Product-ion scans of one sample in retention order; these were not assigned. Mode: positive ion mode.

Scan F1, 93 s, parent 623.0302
+++ (above 20% of base peak): 623.0317,579.9261,540.0117,477.9934 | ++ (5-20%): 575.4733,546.6464,539.9376,528.0821,476.0132,475.9770,474.9064,457.9924,431.1675,415.9785,413.9779,393.9792,383.0054,380.4616,363.2179,341.0049,333.0027,331.9584,321.0866,227.0756,206.9664,205.1004,143.0714,125.9910

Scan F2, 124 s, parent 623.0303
+++ (above 20% of base peak): 623.0311,540.0074 | ++ (5-20%): 619.3817,612.5982,565.1169,559.0169,558.0146,542.0068,541.0027,477.9924,476.9849,475.9590,457.9876,417.0325,415.9859,398.1998,393.8249,386.1429,374.0099,369.9652,368.9871,326.0706,323.1411,286.9570,274.9300,267.9545,262.9412,248.9846

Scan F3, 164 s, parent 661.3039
+++ (above 20% of base peak): 417.2101,399.1898,358.2016,246.1099,245.1147 | ++ (5-20%): 652.3098,587.2819,509.9139,488.8246,484.2254,457.2094,426.1584,418.2085,359.1830,304.1149,286.1426,285.1079,268.1236,244.0845,242.1567,230.1219,225.0923,199.1066,185.1048,167.0892,152.0550,141.0644,102.0537

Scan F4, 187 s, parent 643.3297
+++ (above 20% of base peak): 229.1539 | ++ (5-20%): 528.7630,512.2189,433.9913,428.1680,415.1843,410.1649,404.7162,390.6563,389.1670,387.1965,387.1696,339.9744,296.1175,286.1400,245.0801,226.1121,222.0861,217.0831,209.0929,183.1603,177.0728,173.0555,171.1148,156.0844,132.1016,101.0763,75.0323

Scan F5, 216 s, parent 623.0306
+++ (above 20% of base peak): 623.0316,558.0118,540.0059,302.1336 | ++ (5-20%): 586.2185,578.3330,489.0230,477.9916,468.7148,460.6634,413.0422,405.2080,393.9814,387.1869,384.2044,349.9676,340.7003,310.9874,292.1220,267.1256,228.1341,226.0732,189.1210,185.1672,177.0806,171.1114,159.0861,149.0650

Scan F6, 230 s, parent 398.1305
+++ (above 20% of base peak): 225.0461,208.0363,207.0338,189.0201 | ++ (5-20%): 396.0140,385.2730,341.1300,286.0490,278.0705,266.0711,242.9559,230.0267,226.1272,226.0581,209.0577,203.1126,181.0164,176.8851,161.0630,160.1586,138.1150,136.9354,121.0668,120.0789,110.0691,106.0687,101.0604,94.0273

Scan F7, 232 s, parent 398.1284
+++ (above 20% of base peak): 226.0454,225.0457,207.0327,189.0219 | ++ (5-20%): 360.2123,275.1808,270.1164,268.1006,266.0732,250.0941,248.0601,245.9423,243.0522,232.0902,227.0387,224.8762,223.0079,211.0470,208.0388,196.0446,184.1812,181.0224,171.9601,171.0360,145.0372,120.0823,105.0700,74.0249

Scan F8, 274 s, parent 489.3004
+++ (above 20% of base peak): 489.2995,473.3309,470.2917,463.9930,413.2646,387.2260,387.1948,360.9597,360.2425,360.1935,355.0137,339.1464,338.0966,337.2163,299.1111,294.2050,278.9760,270.9698,267.1972,256.9804,254.1554,251.8757,226.1790,187.1063,164.9233,130.1049,121.0580,117.0952

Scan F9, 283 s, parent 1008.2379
+++ (above 20% of base peak): 467.3104,466.3196,448.3037,431.2961,430.2957,413.2868,412.2829 | ++ (5-20%): 819.8610,777.2031,585.2797,545.2848,468.3266,449.3065,441.1799,432.2992,430.3654,425.4159,418.1616,416.7970,414.2845,413.1607,410.4863,392.3115,343.1809,337.2458,299.9363,236.0645,202.1643

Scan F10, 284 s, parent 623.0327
+++ (above 20% of base peak): 623.0285,601.8902,552.7412,540.0687,540.0041,504.2648,438.2411,348.9790,339.9480,331.9582,323.1587,311.9305,307.0941,247.9348,218.0194,140.0651,111.0784 | ++ (5-20%): 593.1345,478.0098,415.9761,361.2122,352.9636,352.1127,329.9801,322.9694,251.0589,232.9112,208.9496

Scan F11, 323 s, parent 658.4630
+++ (above 20% of base peak): 303.2306,245.2255,244.2633 | ++ (5-20%): 578.0928,508.3527,485.0345,473.2131,437.1989,417.1620,416.2084,414.2642,395.0996,387.2174,337.2122,337.1061,307.1776,282.2520,281.1745,279.1646,263.2361,257.1647,245.2642,179.1441,175.1493,143.1162,133.0826,117.0906,111.1349

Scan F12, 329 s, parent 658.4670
+++ (above 20% of base peak): 245.2685,244.2631 | ++ (5-20%): 598.8270,555.2305,555.1697,461.2007,438.2081,437.2017,390.9465,388.1845,379.9495,345.1982,343.1349,338.1072,328.1558,284.8831,264.2353,246.2679,238.1985,226.2509,226.1925,222.9456,215.1264,182.9395,142.1383,140.1499,130.0866,97.0639

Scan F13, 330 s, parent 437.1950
+++ (above 20% of base peak): 437.1923 | ++ (5-20%): 435.1705,417.3356,410.1565,398.9858,392.1700,385.1243,367.3053,348.0406,339.2055,338.1147,337.1143,335.2115,308.1265,306.9552,284.7558,280.0359,209.1137,205.1543,198.9637,192.0048,187.1442,184.0733,176.1164,163.0722,144.0215,119.0911,76.9853

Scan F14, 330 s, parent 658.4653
+++ (above 20% of base peak): 245.2650,244.2629 | ++ (5-20%): 568.4136,527.3466,493.3401,476.2108,474.3951,466.6855,448.8539,438.1751,437.1928,370.3364,365.1409,357.1741,343.1324,338.1038,337.1130,327.1413,282.8872,255.1989,246.8409,246.8096,245.1013,244.0816,243.1137,241.1094,162.0760,129.1001

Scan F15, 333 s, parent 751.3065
+++ (above 20% of base peak): 438.1989,437.1939 | ++ (5-20%): 439.1994,437.3075,337.1090,137.1333 | + (below 5%): 712.8975,648.6259,596.3114,567.1641,480.0235,471.1802,463.3557,454.1681,441.2896,440.2308,421.2454,411.4585,408.1066,369.0376,361.2661,361.2359,338.1445,337.2318,333.1953,310.1856,239.1078,184.0709

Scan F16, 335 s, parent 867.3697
+++ (above 20% of base peak): 454.1772,453.1677 | ++ (5-20%): 772.1575,644.0118,605.5842,579.8212,553.1072,455.1689,453.7529,453.3634,453.1095,453.0503,443.2081,438.1922,438.0051,437.1847,415.2206,406.7063,348.6830,337.1055,315.1943,307.2238,142.9407 | + (below 5%): 611.9993,572.9635,431.0811,393.2893,340.2128

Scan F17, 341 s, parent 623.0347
+++ (above 20% of base peak): 623.0357,614.4594,585.0975,581.2333,558.0208,540.0009,477.9915,351.9639,337.1021,266.2134,167.0148,126.0289,119.0889 | ++ (5-20%): 596.1260,513.0433,413.9938,379.0939,355.2233,307.2223,304.2760,291.9419,280.2988,268.9284,234.9728,201.0863,175.0391,160.9291,129.1014

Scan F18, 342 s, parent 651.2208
+++ (above 20% of base peak): 338.1046,337.1057 | ++ (5-20%): 577.2773,546.1540,515.1123,487.0822,437.1770,434.9608,393.3049,357.2720,340.3148,339.1885,339.1575,339.1166,337.3552,337.2974,335.2269,327.1523,298.2146,256.1431,251.1948,201.8990 | + (below 5%): 579.1127,489.0232,357.2232,353.2220,337.2385,180.8968

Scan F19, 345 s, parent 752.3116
+++ (above 20% of base peak): 438.1935,437.1902,338.1089,337.1030 | ++ (5-20%): 562.5897,544.3338,539.2028,529.2515,494.3382,477.5649,470.1528,439.1971,420.1477,380.2208,364.2642,357.1469,338.2571,337.2268,332.9442,314.1817,309.2474,282.2555,215.1265,204.0918,197.1118,195.0410,129.0526,111.9496

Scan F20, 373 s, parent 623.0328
+++ (above 20% of base peak): 623.0344,621.4474,616.9216,589.3467,540.9986,540.0556,540.0113,519.3122,504.1768,468.4699,446.1128,413.9701,365.1320,356.8778,341.2034,337.1759,335.2156,335.1610,283.0380,229.1111,191.0780,185.9472,163.0392,146.0949,134.0916,134.0709,133.0761,104.1186

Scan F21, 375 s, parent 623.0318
+++ (above 20% of base peak): 623.0379,586.8252,586.2186,557.9966,540.0030,502.1210,494.2569,477.9681,475.2163,457.2227,394.1252,366.1413,365.2854,365.1337,352.0163,347.2477,341.0380,325.1599,276.8386,248.9755,219.0924,195.1689,181.1241,146.9996,144.0741,123.1160,121.0974,111.1017

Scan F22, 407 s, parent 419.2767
+++ (above 20% of base peak): 419.2787 | ++ (5-20%): 401.9897,353.1961,352.0949,349.3699,339.2529,313.2352,298.2731,297.0591,289.2484,284.1896,259.1680,228.0863,227.9032,203.1693,199.1238,199.0958,183.0985,182.9990,180.0984,171.0648,163.0672,155.0159,152.1167,149.0967,133.0876,127.0352,112.0719

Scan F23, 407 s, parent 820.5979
+++ (above 20% of base peak): 482.3227,301.2789,184.0732 | ++ (5-20%): 820.5967,788.4167,672.9777,633.5872,526.2917,520.3093,421.2733,421.1759,398.2442,341.3081,324.2826,317.1028,309.1935,281.1584,229.1532,213.2302,204.0876,185.0753,177.1153,175.0946,161.1207,133.0829,131.0659,124.9980,111.1164

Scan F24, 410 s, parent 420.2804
+++ (above 20% of base peak): 420.2790,381.1133,357.2232,357.1894,349.2992,342.1953,339.2234,330.7467,329.1797,320.2892,313.2148,294.1403,274.0839,264.2647,235.1376,220.1706,198.1432,194.9357,194.0680,184.1678,177.1680,158.9658,146.9852,128.0431,125.0001,113.0588,111.0368,109.0454

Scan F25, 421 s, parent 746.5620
+++ (above 20% of base peak): 605.5532,547.3357,221.1350,185.0775,184.0722,183.2137,177.1139,159.1010,133.0859 | ++ (5-20%): 607.5740,606.5637,603.5862,603.5315,484.4223,477.1610,444.8953,434.4131,424.0600,421.2689,415.3293,342.3015,332.1974,313.2205,308.2868,283.1713,150.9785,131.0679,127.1157

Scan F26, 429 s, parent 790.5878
+++ (above 20% of base peak): 184.0737 | ++ (5-20%): 788.6091,605.5521,177.1085,134.0910,133.0839 | + (below 5%): 787.6162,657.2394,606.5601,459.3078,435.1017,417.3050,365.1993,357.2419,343.2174,315.2918,283.1658,221.1348,205.1459,189.1073,186.0766,178.1084,159.0686,141.1425,135.0993,131.0703,124.9982,104.1104

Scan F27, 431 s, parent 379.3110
+++ (above 20% of base peak): 379.3115 | ++ (5-20%): 377.2755,360.2049,343.2183,337.0705,333.2966,331.2241,321.2256,321.1721,318.2967,285.2091,279.2251,276.1908,260.7928,254.1491,222.9341,211.9201,195.0951,184.1247,184.0718,182.0784,176.0638,166.0633,165.1603,145.0995,126.1138,124.9935,121.1062

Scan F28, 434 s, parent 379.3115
+++ (above 20% of base peak): 379.3109 | ++ (5-20%): 362.3778,343.2334,337.1656,331.3148,277.1102,271.2417,268.3066,252.1348,246.0768,222.1574,215.1182,211.1830,199.1520,196.0879,195.1191,189.1568,184.0722,182.0831,158.0875,149.0215,145.0685,143.1214,128.0365,123.1139,119.0913 | + (below 5%): 145.1068,137.1007

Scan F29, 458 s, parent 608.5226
+++ (above 20% of base peak): 353.2662,184.0725 | ++ (5-20%): 606.5135,606.4359,605.4088,369.3083,365.2171,354.2676,351.2446,351.2150,347.3170,336.2534,335.2130,334.7824,314.2631,293.1729,279.2582,279.1964,278.2560,277.0536,233.9959,233.1574,185.0780,176.0664,175.0944,161.1159,155.0826,98.9868

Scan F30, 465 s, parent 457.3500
+++ (above 20% of base peak): 457.3506 | ++ (5-20%): 439.3600,439.3221,438.3274,383.3708,375.3374,372.0827,355.3356,342.2980,339.3000,339.2414,324.0813,264.2602,258.0433,233.0692,228.0995,211.0960,199.1740,188.0754,171.1269,159.1186,154.0224,144.0808,140.0699,133.1012,123.1269,119.0824,109.1034

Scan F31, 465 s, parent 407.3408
+++ (above 20% of base peak): 407.3433,184.0767 | ++ (5-20%): 405.3003,405.2494,391.3343,361.2768,361.2352,349.2694,349.2106,309.2784,307.2826,291.1069,282.2022,275.1707,266.2685,264.2672,253.0947,252.1596,206.1435,195.1261,193.8325,186.0798,185.0724,157.0766,155.1716,151.0908,124.0772,124.0019

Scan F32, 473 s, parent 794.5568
+++ (above 20% of base peak): 495.4181,184.0738 | ++ (5-20%): 790.6367,653.5251,635.5211,617.5115,606.5715,605.5547,553.2610,535.4325,497.4155,496.4035,460.7961,449.2378,443.0491,360.1674,330.2374,277.2149,267.1584,251.1131,249.2298,205.1062,185.0784,183.8605,155.0110,146.9829,130.0642,117.0867

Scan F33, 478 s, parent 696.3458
+++ (above 20% of base peak): 659.2898,638.3027,637.3071,582.2443,581.2445 | ++ (5-20%): 640.2979,638.4311,635.5112,583.2542,582.3328,581.3495,547.0563,526.2092,525.1873,510.5261,386.2963,376.3047,371.2635,349.1993,348.3418,333.2861,310.3293,283.1085,191.1551,184.0752,167.1025,127.0421,104.9580

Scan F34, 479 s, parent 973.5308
+++ (above 20% of base peak): 660.2908,659.2820,638.3062,637.3044,581.2426,337.2314,335.2496,333.2707 | ++ (5-20%): 676.5203,661.3033,660.4803,659.4182,639.4200,637.4628,626.3484,372.2983,355.2240,340.3927,340.3634,340.2864,339.2019,338.2326,338.1081,335.2266,335.1731,335.1163,315.9678,184.0791

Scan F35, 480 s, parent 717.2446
+++ (above 20% of base peak): 717.2382,660.3026,659.2877,577.5169,184.0735 | ++ (5-20%): 701.3008,681.1548,677.2850,658.7197,637.3143,610.9620,579.5292,575.5374,573.4916,558.0172,448.3281,421.3390,407.2756,392.2650,390.0202,351.3157,336.2645,325.2533,294.2938,275.1810,209.2548,184.1233,117.0587

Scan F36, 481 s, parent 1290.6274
+++ (above 20% of base peak): 659.2838,654.3317,639.3045,638.3174,637.2980 | ++ (5-20%): 833.6932,757.6228,660.3052,659.5801,657.3358,656.3207,655.3313,653.2854,641.7831,641.1237,637.4167,637.2413,637.1436,636.9580,636.2509,603.3548,485.2936,433.3079,375.2912,368.2736,347.1326,259.1743,184.0706

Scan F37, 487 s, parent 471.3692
+++ (above 20% of base peak): 471.3668 | ++ (5-20%): 469.4749,469.3050,454.1891,453.3676,427.2844,390.3383,373.0002,371.3359,359.2550,333.2532,327.1525,325.3215,289.1909,286.3080,241.1900,232.1419,214.9607,212.1662,200.1152,192.0767,184.0703,177.1125,133.0968,121.0997,111.1248,106.0748,105.0742

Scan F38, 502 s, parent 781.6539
+++ (above 20% of base peak): 424.3488,423.3450,184.0733 | ++ (5-20%): 425.3459 | + (below 5%): 423.4176,382.3016,381.3015

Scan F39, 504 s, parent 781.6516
+++ (above 20% of base peak): 424.3466,423.3429,184.0724 | + (below 5%): 381.2965,185.0757

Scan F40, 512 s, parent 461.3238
+++ (above 20% of base peak): 461.3256 | ++ (5-20%): 459.3672,459.3331,458.4006,455.3879,394.6658,392.4063,385.2257,347.1883,336.1949,324.3430,293.2135,293.1080,291.1273,289.0993,265.2284,264.2743,205.2028,194.1676,177.1335,174.1015,164.1221,155.1494,148.1224,147.1177,137.1307,135.1108,96.0853

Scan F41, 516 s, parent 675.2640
+++ (above 20% of base peak): 675.2696,656.3020,407.1425,375.2963,282.2829 | ++ (5-20%): 616.5418,599.2712,599.2174,598.3421,535.4763,466.3214,421.2943,408.1267,407.3560,389.3495,376.3246,376.2899,363.1842,361.3150,342.2140,333.2316,255.2502,254.8375,235.0981,226.1900,185.0836,177.0941,144.0671

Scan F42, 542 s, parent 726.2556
+++ (above 20% of base peak): 685.2336,684.2366,683.2319 | ++ (5-20%): 688.2288,687.2278,686.2284,685.3142,683.3502,463.3250,401.3198,339.2939,337.2766,301.1530,184.0740,151.1129 | + (below 5%): 684.7695,587.5484,574.5651,415.2607,343.2548,331.3395,245.2164,185.0724,164.0078,161.1157,133.0828,127.1493,102.0709

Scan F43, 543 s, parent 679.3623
+++ (above 20% of base peak): 621.3113,566.2582,565.2463,527.2045,510.2063,509.1869,453.1341,335.1780,292.3051,279.1116,243.1785,223.0513 | ++ (5-20%): 643.2758,640.3482,622.3050,550.6823,541.1845,512.1837,397.0620,351.8368,299.2619,295.1463,286.3006,256.2190,231.1853,184.0772,184.0703,149.1303

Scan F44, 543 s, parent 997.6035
+++ (above 20% of base peak): 644.2968,643.2920,378.3051,377.3033,377.2570 | ++ (5-20%): 880.7235,809.5914,786.5964,782.5687,647.6979,645.2894,644.3550,644.1043,638.5738,622.4871,622.3119,566.2493,490.3727,381.2057,380.2167,379.2693,378.2448,377.3717,377.0489,375.3232,375.2100,374.3672,235.7868

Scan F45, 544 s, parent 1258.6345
+++ (above 20% of base peak): 643.2922,622.3140,621.3106 | ++ (5-20%): 1092.7769,1009.5603,835.7426,833.5626,832.6596,832.5885,812.7504,761.5953,746.6321,735.5661,720.5791,639.3316,639.1164,638.3364,635.6989,635.5836,635.3962,623.3207,622.7698,621.1685,604.5559,576.4932,504.9793,405.3074,404.2437

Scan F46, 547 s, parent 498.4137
+++ (above 20% of base peak): 272.2572,255.2530,254.2482,244.2621 | ++ (5-20%): 496.5703,495.5634,407.3875,382.1382,320.3104,287.3142,274.2657,273.3044,268.2657,254.3138,254.1807,247.2627,201.0948,189.1346,174.1409,171.0932,133.0943,132.1055,125.1134,125.0950,111.1184,109.0987,98.0299,95.0825

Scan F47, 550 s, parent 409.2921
+++ (above 20% of base peak): 301.2043,267.1612,264.2639,251.1590,242.2842,222.1655,207.1347,189.1698,186.2248,184.0800,179.1051,166.0885,165.0909,151.0701,135.1267,125.0976,123.0429,81.0560 | ++ (5-20%): 368.1853,298.2207,253.2146,251.2131,230.2009,211.1390,201.0718,193.1189,149.1302,138.0658

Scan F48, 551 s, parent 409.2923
+++ (above 20% of base peak): 390.4001,376.3080,327.1840,315.0558,312.3273,298.2379,292.3084,267.1601,252.1764,251.1622,250.8006,249.1422,242.2819,234.1596,224.2384,214.2467,196.2085,184.2052,184.0707,181.1224,179.1003,151.0723,133.0987,132.1007,124.9967,120.0930,98.9807,95.0882

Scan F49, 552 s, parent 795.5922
+++ (above 20% of base peak): 460.3766,454.4977,184.0727 | ++ (5-20%): 757.5342,655.5643,461.3690,456.5066,455.4956,409.2929,363.2900,267.1557,262.1841,252.1630,251.1613,237.1470,222.1578,207.1348,185.0759,138.0684 | + (below 5%): 589.5333,511.5656,459.2997,411.4693,261.7529,230.1889,195.1213,164.0022,104.1142

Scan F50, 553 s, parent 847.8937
+++ (above 20% of base peak): 510.5613,509.3130,460.3800,184.0739 | ++ (5-20%): 788.6318,760.5914,661.6212,538.4004,528.4473,522.5918,511.5573,509.5891,508.5898,489.4231,462.3774,458.2688,384.3368,361.2391,327.0695,312.2681,286.3279,264.2711,255.2276,186.0826,185.0788,162.0861,125.0001 | + (below 5%): 410.4741

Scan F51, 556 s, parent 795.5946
+++ (above 20% of base peak): 251.1610,237.1461,184.0730 | ++ (5-20%): 723.5082,604.5565,413.2486,410.4750,409.2936,363.2840,295.1556,268.1610,267.1553,252.1612,251.1983,250.1511,240.1896,223.1638,222.1580,209.1079,208.1346,207.1360,185.0759,181.0833,170.0544,163.1152,153.0506,146.9851,138.0609

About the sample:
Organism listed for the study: Pseudomonas aeruginosa group
MS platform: maXis
This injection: health: cystic fibrosis; material: sputum culture in artificial CF medium; setting: pH 8
Data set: WinCF pH Experiments
Tags: cystic fibrosis
